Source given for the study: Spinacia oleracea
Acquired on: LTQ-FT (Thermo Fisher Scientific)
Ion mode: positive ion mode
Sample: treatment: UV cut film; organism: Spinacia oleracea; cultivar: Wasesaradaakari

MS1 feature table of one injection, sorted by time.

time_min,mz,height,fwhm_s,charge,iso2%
48.24,789.779,1.3e4,31,-,-
48.27,789.801,1.4e4,8,-,-
48.27,502.606,1.0e4,6,-,-
48.27,921.429,9.7e3,8,-,-
48.30,541.282,2.1e4,17,-,-
48.30,394.901,1.1e4,41,-,-
48.30,959.653,1.1e4,40,1,-
48.34,715.512,1.7e4,133,-,-
48.37,308.001,2.7e4,9,1,-
48.37,794.572,2.1e4,175,-,-
48.37,353.269,9.0e3,13,-,-
48.37,921.368,8.2e3,11,-,-
48.37,425.257,8.2e3,15,-,-
48.40,958.650,1.8e4,45,-,-
48.40,691.047,1.4e4,17,-,-
48.40,469.354,1.3e4,34,-,-
48.40,1105.644,1.1e4,9,-,-
48.40,647.544,9.2e3,13,-,-
48.43,311.995,9.5e3,31,-,-
48.46,236.184,2.4e4,28,-,-
48.46,552.835,1.5e4,13,-,-
48.46,789.758,1.3e4,13,-,-
48.46,1382.031,9.7e3,17,-,-
48.46,921.378,8.5e3,13,-,-
48.46,614.244,8.1e3,11,-,-
48.49,691.038,1.9e4,13,-,-
48.49,614.258,1.9e4,17,-,-
48.49,425.262,9.9e3,19,-,-
48.56,789.770,1.2e4,6,-,-
48.56,502.588,9.7e3,7,-,-
48.59,308.001,2.4e4,17,-,-
48.65,541.282,1.9e4,39,-,-
48.71,394.904,1.1e4,7,-,-
48.71,1105.685,9.8e3,13,-,-
48.71,921.405,9.8e3,59,-,-
48.74,614.296,1.2e4,9,-,-
48.74,502.604,1.0e4,11,-,-
48.74,552.868,9.3e3,9,-,-
48.74,1105.621,8.5e3,57,1,-
48.74,394.909,8.1e3,16,-,-
48.77,425.276,9.5e3,18,-,-
48.80,552.853,1.4e4,55,-,-
48.80,522.357,1.2e4,44,-,-
48.80,460.717,9.9e3,16,-,-
48.80,368.574,8.1e3,65,-,-
48.83,236.184,2.4e4,22,1,-
48.83,469.354,8.4e3,13,-,-
48.86,552.845,1.3e4,42,-,-
48.86,502.588,8.4e3,22,-,-
48.89,1104.617,1.2e4,51,-,-
48.89,1382.062,8.3e3,6,-,-
48.92,469.354,9.1e3,18,1,-
48.95,308.001,2.9e4,29,-,-
48.95,811.920,2.4e4,170,-,-
48.95,614.261,1.5e4,13,-,-
48.95,394.886,9.3e3,11,-,-
48.95,502.581,8.5e3,11,-,-
48.98,311.995,8.3e3,16,-,-
49.01,921.387,8.0e3,16,-,-
49.04,812.420,8.7e3,59,-,-
49.07,236.184,2.2e4,13,-,-
49.10,381.036,1.1e4,38,-,-
49.16,789.775,1.3e4,18,-,-
49.16,460.712,9.6e3,28,-,-
49.16,394.899,9.2e3,39,-,-
49.16,311.995,8.1e3,7,-,-
49.19,309.998,2.7e4,74,-,-
49.19,691.055,1.7e4,31,-,-
49.19,541.282,1.3e4,28,-,-
49.19,394.894,9.9e3,50,-,-
49.19,502.591,9.9e3,30,-,-
49.29,409.274,1.1e4,11,-,-
49.32,585.453,1.2e4,41,1,-
49.35,614.271,1.5e4,26,-,-
49.38,691.047,1.5e4,21,-,-
49.38,1105.669,1.2e4,39,-,-
49.38,789.762,1.2e4,19,-,-
49.38,1382.064,1.1e4,22,-,-
49.38,567.442,9.8e3,39,1,-
49.38,394.889,9.6e3,11,-,-
49.38,460.705,8.9e3,22,-,-
49.41,324.290,1.5e4,11,-,-
49.41,311.995,9.8e3,39,-,-
49.44,691.068,1.7e4,11,-,-
49.44,614.284,1.6e4,11,-,-
49.44,789.789,1.4e4,26,-,-
49.47,1066.239,1.1e4,15,3,-
49.47,921.417,1.0e4,34,-,-
49.51,460.718,1.0e4,30,-,-
49.54,614.275,1.3e4,9,-,-
49.54,789.774,1.0e4,9,-,-
49.54,381.036,9.7e3,26,-,-
49.54,1082.570,8.9e3,15,-,-
49.57,541.283,1.4e4,28,-,-
49.57,1382.097,1.0e4,26,-,-
49.57,425.277,1.0e4,38,-,-
49.57,1084.693,8.7e3,84,-,-
49.60,691.075,1.8e4,28,-,-
49.60,394.905,1.1e4,30,-,-
49.60,1382.111,1.1e4,21,-,-
